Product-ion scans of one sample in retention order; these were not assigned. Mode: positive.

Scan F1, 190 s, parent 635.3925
635.3901 999
622.0186 50
617.3616 39
591.3934 81
591.3427 52
567.2427 85
537.1619 93
511.9974 72
474.0743 45
430.2638 97
418.1035 52
415.2520 89
397.2480 77
374.1864 77
374.1342 43
371.2199 157
367.1664 23
362.1268 70
349.0231 105
347.0396 74
337.2027 95
328.1964 75
323.0719 77
317.0796 163
309.1713 85
265.1668 70
239.1613 135
221.1428 290
178.1145 110
177.1117 352
133.0849 569

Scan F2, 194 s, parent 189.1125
189.1149 999
175.0387 121
172.1122 117
171.1001 233
137.9850 97
125.0992 208
97.1025 129

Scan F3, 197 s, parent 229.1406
229.1444 999
212.9982 164
209.1456 64
206.0963 55
206.0027 177
205.0001 119
193.0975 61
186.0431 135
159.0039 164
93.0693 268

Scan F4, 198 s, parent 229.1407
229.1415 999
204.9702 127
200.0715 73
195.1344 35
193.1195 81
184.1360 97
145.9314 92
128.9691 54
123.0450 113

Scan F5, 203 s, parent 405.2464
405.2522 999
403.2071 79
403.1718 49
403.1330 29
365.0613 18
361.1671 48
303.1395 62
251.0813 64
240.9717 22
239.1526 78
233.0676 96
225.9323 16
225.1438 47
199.1819 19
177.1133 105
155.0985 62
139.1129 106
133.0854 207
131.0695 42

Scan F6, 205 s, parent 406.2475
406.2427 250
404.6516 93
397.2439 68
363.0299 45
341.1001 50
326.9612 53
325.1874 89
309.1910 51
292.0969 107
283.0495 63
279.0200 48
265.1669 193
241.1541 75
240.1484 161
233.0733 63
222.1470 51
221.1397 104
218.9939 75
209.0783 148
199.1275 83
178.1133 105
177.1134 948
147.1136 80
133.0846 999
117.0901 62
95.0559 128
90.0624 179
89.0607 428

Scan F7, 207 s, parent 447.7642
445.2036 120
441.2918 98
439.2442 171
436.7618 135
429.1987 103
428.7776 91
415.2487 173
391.1653 80
332.2165 93
309.0767 75
304.1674 80
298.1729 84
284.1719 98
283.1749 295
277.1624 86
277.0931 127
267.0976 96
254.1445 131
243.1425 124
241.0652 87
236.0959 108
233.0726 120
232.1343 96
231.0683 80
221.1390 168
188.1082 93
177.1108 416
175.0916 101
166.0942 155
152.0042 122
150.0236 82
133.0839 999
131.0728 124
127.0379 112
89.0584 578
87.0492 114

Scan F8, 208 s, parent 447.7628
447.7587 174
446.2526 129
446.1235 113
445.1516 163
439.7541 276
439.2539 127
436.7763 174
428.2609 120
416.1941 150
409.1988 145
361.1482 122
309.1911 127
265.1654 120
264.0804 140
261.1343 161
254.1459 140
247.0870 116
243.1203 172
233.0737 154
232.1238 168
229.1203 129
228.0469 118
221.1370 306
217.1071 172
211.1266 161
178.1080 140
172.0918 127
133.0840 999
117.0885 147
89.0577 161

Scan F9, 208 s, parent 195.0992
195.1017 999
165.0493 133

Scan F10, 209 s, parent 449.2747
449.2723 999
447.7733 65
447.2209 53
439.7444 56
431.1507 38
425.0643 76
419.2056 56
391.2173 94
350.0880 67
305.1572 77
303.1039 49
297.1444 47
283.1671 92
265.1594 87
263.0785 45
257.1092 86
254.1066 89
251.0764 78
232.1279 113
221.1260 81
194.0613 71
177.1140 475
166.0930 78
159.0971 89
133.0842 75
131.0668 62
101.0592 76
89.0649 118
87.0448 119

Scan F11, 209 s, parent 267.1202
267.1198 999
258.1135 64
251.1824 179
249.1890 80
249.1044 84
231.0753 80
208.1294 100
204.0776 82
189.1307 89
168.1155 88

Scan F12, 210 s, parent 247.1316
247.1314 999
228.1269 21
224.0582 79
214.1476 159
211.1279 112
205.1239 99
195.1021 75
195.0611 110
187.1116 116
135.0871 91
109.1037 27

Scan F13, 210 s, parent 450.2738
450.2785 172
431.2427 47
417.1642 61
384.2029 57
366.9985 62
355.2244 45
353.2211 47
327.1402 45
319.1543 66
315.1270 62
306.0781 65
304.1402 59
298.1171 66
289.1022 173
283.1748 347
251.1658 59
251.0624 64
247.0809 49
239.1484 41
222.1423 55
221.1429 62
211.9547 44
203.1289 72
199.1246 96
195.1232 50
178.1207 162
177.1117 623
175.0954 66
149.0245 84
135.0892 82
133.0867 999
131.0744 116
117.0881 72
115.0752 71
89.0596 306
87.0461 76

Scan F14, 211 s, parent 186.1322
186.1329 999
182.1281 104
181.1214 341
181.0964 45
181.0173 140
179.1135 107
173.0104 116
164.1167 201
163.1156 968
162.1049 121
145.1047 492
123.1174 185
120.0439 151
113.0581 156
99.0851 116

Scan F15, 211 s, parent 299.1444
299.1453 999
283.1541 94
282.1701 58
268.9941 53
255.1769 74
243.1781 102
241.1462 48
239.2312 51
237.1439 105
230.0439 69
226.1647 109
221.2274 89
163.0822 82
123.1146 69
107.0866 92
89.0585 132

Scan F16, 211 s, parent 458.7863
442.2717 52
439.2480 75
407.0031 48
406.1096 57
403.1249 94
401.1533 83
400.9854 68
399.0227 86
397.2412 51
396.2320 79
371.2284 162
355.1480 57
351.1935 52
349.1779 51
327.1998 103
311.1461 49
309.1888 84
305.1031 65
297.0503 75
283.1760 130
276.1597 125
275.1103 68
265.1565 57
263.0841 48
249.0598 97
243.1536 95
238.1723 65
221.1395 84
177.1119 334
176.0910 113
163.1016 116
155.0514 97
133.0855 999
131.0733 79
89.0588 477

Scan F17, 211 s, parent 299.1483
299.1469 999
284.1562 60
281.1139 90
280.2173 61
263.1580 56
259.1086 129
257.2529 119
230.0584 35
221.1498 148
219.0832 77
209.0805 80
205.0094 29
185.1386 79
183.0979 97
177.1111 90
125.0951 92
113.0938 183
111.0814 87
109.0984 85

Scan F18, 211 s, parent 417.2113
417.2060 999
398.2450 88
383.1859 115
381.1528 65
373.1432 81
292.9191 87
227.0733 92
191.0229 101
122.1116 99
109.0661 115

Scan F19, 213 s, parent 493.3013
493.2956 999
491.2674 137
483.2786 142
401.0522 59
375.1917 102
353.0834 57
351.1962 103
331.1739 57
327.1103 65
307.1457 62
305.1658 89
298.1765 97
291.1406 58
289.8609 82
287.1453 88
279.0593 84
277.1006 57
276.1568 134
265.1411 68
261.1245 59
254.1450 140
232.1382 137
221.1396 229
189.0566 57
179.0686 105
178.1219 69
177.1101 326
175.0944 114
151.0728 81
135.0831 62
133.0875 222
101.0577 88
89.0603 224

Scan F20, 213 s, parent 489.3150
487.2350 188
483.2857 235
481.3314 169
472.7814 139
470.0033 136
463.2441 186
442.2819 131
431.2793 180
412.1206 134
375.1906 128
362.2207 139
335.1042 142
333.0940 145
331.1677 145
320.1942 227
287.1506 164
284.9152 115
283.1801 202
254.1556 191
238.9719 197
234.0781 218
233.1700 145
233.0627 180
232.1344 156
223.1550 134
221.1380 300
194.1254 177
177.1103 622
168.0374 128
147.1212 188
133.0851 999
131.0646 344
103.0416 186
89.0620 450

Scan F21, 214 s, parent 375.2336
375.2349 999
371.8120 48
371.1220 56
359.1614 119
355.0623 48
333.1213 62
333.0941 66
319.9947 40
319.7711 32
317.7064 23
315.1871 80
302.0403 49
295.1556 61
291.0220 66
255.1090 49
231.1178 69
225.0887 48
213.1098 48
189.1123 54
183.0647 72
125.0594 78
103.0792 82

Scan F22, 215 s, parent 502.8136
494.2997 133
459.2866 65
439.2522 73
435.2341 111
415.2455 100
397.2442 209
371.2185 122
365.1725 70
353.2164 76
347.1606 79
333.1804 77
327.2200 87
309.2000 190
284.1834 153
284.1566 81
283.1744 315
265.1645 82
257.0337 90
243.0338 66
239.1477 147
221.1388 179
219.1269 79
213.0830 74
210.1137 278
207.0325 119
199.9577 98
199.1251 82
177.1122 999
175.0963 90
133.0861 902
95.0880 100
89.0588 555

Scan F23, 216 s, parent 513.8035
511.8174 98
507.2745 113
505.3081 106
504.8174 133
483.2769 123
479.2385 108
430.2697 118
423.1870 160
383.0076 101
365.1622 133
333.1309 140
303.1473 150
287.1544 103
283.1754 223
276.1487 157
272.0724 123
265.1675 133
245.1414 201
232.1327 152
219.1049 123
217.1048 115
191.0901 120
178.1131 263
177.1108 874
175.0913 398
166.0917 211
136.1041 135
133.0847 987
123.0455 142
103.0368 118
90.0646 184
89.0614 999
87.0460 169

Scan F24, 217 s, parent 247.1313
247.1326 999
203.0300 105
131.0902 67
124.0871 94
102.9838 34

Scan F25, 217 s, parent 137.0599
137.0575 999
113.8818 124
93.0744 390
91.0500 129

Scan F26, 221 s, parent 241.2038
241.2034 999
224.1724 50
222.0933 235
207.1332 125
189.1094 144
183.0996 160
180.0634 119
159.0792 41
149.9846 122
123.1168 351
81.0653 132

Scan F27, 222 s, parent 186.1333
181.1304 480
163.9450 129
163.1147 999
159.0062 138
158.0799 122
152.0240 153
145.1056 133
127.0956 475
125.0681 120
121.0638 109
116.0029 147
85.0244 122

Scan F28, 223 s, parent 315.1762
315.1794 999
313.1955 55
307.1250 126
281.1393 69
233.1203 72
225.0156 105
211.0737 104
207.0173 128
185.0491 109

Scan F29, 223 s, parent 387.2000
387.1995 999
385.2512 22
385.2053 24
385.1487 27
372.6718 7
371.0616 20
370.2295 37
351.2706 31
351.0912 19
333.1879 32
329.1907 23
327.2103 22
283.1771 38
277.0932 24
256.1434 29
238.0454 22
237.1246 33
205.0892 23
193.0472 40
183.0589 25
177.1167 124
154.0659 33
133.0867 118
125.0945 40
111.0441 41

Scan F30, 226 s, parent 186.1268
182.1281 166
181.1295 164
164.1217 106
163.1119 999
127.0960 97
123.1126 85
114.9709 45

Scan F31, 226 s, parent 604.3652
580.9464 53
548.3372 63
504.7602 56
485.2976 85
469.3080 83
456.9167 62
441.2704 79
425.0709 57
415.2645 66
411.2407 86
398.2483 99
397.2419 93
391.0789 69
375.2242 103
371.2183 174
354.2227 59
328.2117 57
327.2063 131
326.9564 69
323.9351 82
309.1927 121
301.9320 89
289.0446 53
283.1795 247
283.1116 62
277.1024 100
265.1693 220
239.1452 53
233.1925 95
222.1411 65
221.1361 435
195.1274 77
177.1132 851
175.0950 53
133.0871 999
89.0588 480

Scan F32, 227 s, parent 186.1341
186.1309 445
182.1225 48
181.1238 260
181.0141 94
164.1152 59
163.1147 999
127.0902 83
121.0640 57

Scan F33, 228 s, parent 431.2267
431.2247 999
414.2069 69
411.2523 40
393.2633 51
393.2111 79
373.1909 54
371.2250 70
364.9846 79
349.1810 63
319.1173 99
306.1728 57
293.2246 103
287.1469 61
283.1639 124
265.1647 89
243.1427 99
233.0676 114
221.1343 133
214.1528 76
211.1263 110
203.1378 41
199.0866 53
177.1130 352
155.0985 123
140.9959 96
134.0924 90
133.0852 414
117.0938 86
89.0579 346
87.0430 107

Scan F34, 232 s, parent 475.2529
475.2558 999
473.2518 34
473.0100 59
467.0578 58
461.1843 46
454.9977 61
434.2626 55
428.2850 40
389.8969 58
380.1333 55
372.0764 71
363.1278 36
360.1487 62
341.1852 71
341.1526 62
338.0950 46
331.1969 30
320.1529 29
309.1842 68
287.1504 77
287.0118 34
283.1670 76
269.0794 46
267.0601 44
249.1709 55
239.1467 62
221.1357 51
219.1235 43
218.0820 44
216.1271 51
215.1333 152
185.0631 64
132.0227 52
129.0561 76
125.0003 45
89.0610 130

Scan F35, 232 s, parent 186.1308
186.1303 858
182.1318 70
181.1279 359
179.9490 65
164.1175 283
163.1136 999
146.1091 75
145.1026 82
127.0950 110
121.0670 69
107.0833 93
79.0204 60

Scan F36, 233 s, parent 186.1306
186.1307 994
181.1255 248
164.1156 163
163.1156 999
147.0595 77
146.1053 85
127.0952 150
107.0527 50
89.0431 106
86.0986 64

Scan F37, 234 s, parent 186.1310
186.1322 893
181.1269 388
172.0552 44
164.1211 127
163.1159 999
145.0990 61
135.0786 64
127.0929 66
122.0833 57
107.0623 51
95.0320 56
93.0352 65
91.0525 55
75.0251 71

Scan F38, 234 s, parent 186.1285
186.1300 989
182.1237 97
182.0734 62
181.1254 530
164.1159 60
163.1150 999
162.9874 84
159.9625 62
145.0985 54
136.0841 103
121.0690 82
99.0637 43
95.0139 107
94.0403 45

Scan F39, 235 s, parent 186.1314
186.1329 708
182.1249 84
181.9495 96
181.1233 240
169.0946 96
164.1156 188
163.1163 999
163.0707 68
146.1118 77
97.0535 71

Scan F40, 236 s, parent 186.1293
186.1315 779
181.1252 299
181.0149 54
169.1230 58
164.1110 54
163.1138 999
147.1018 80
145.1057 106
142.0859 58
134.9812 44
127.0914 65
111.1127 52
109.0641 60
103.0557 47
75.0289 44

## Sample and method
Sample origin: Homo sapiens
MS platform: maXis
Preparation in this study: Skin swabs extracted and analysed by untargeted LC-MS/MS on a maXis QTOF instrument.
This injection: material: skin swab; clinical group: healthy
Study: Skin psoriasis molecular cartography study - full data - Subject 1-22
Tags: Skin, Psoriasis
Accession: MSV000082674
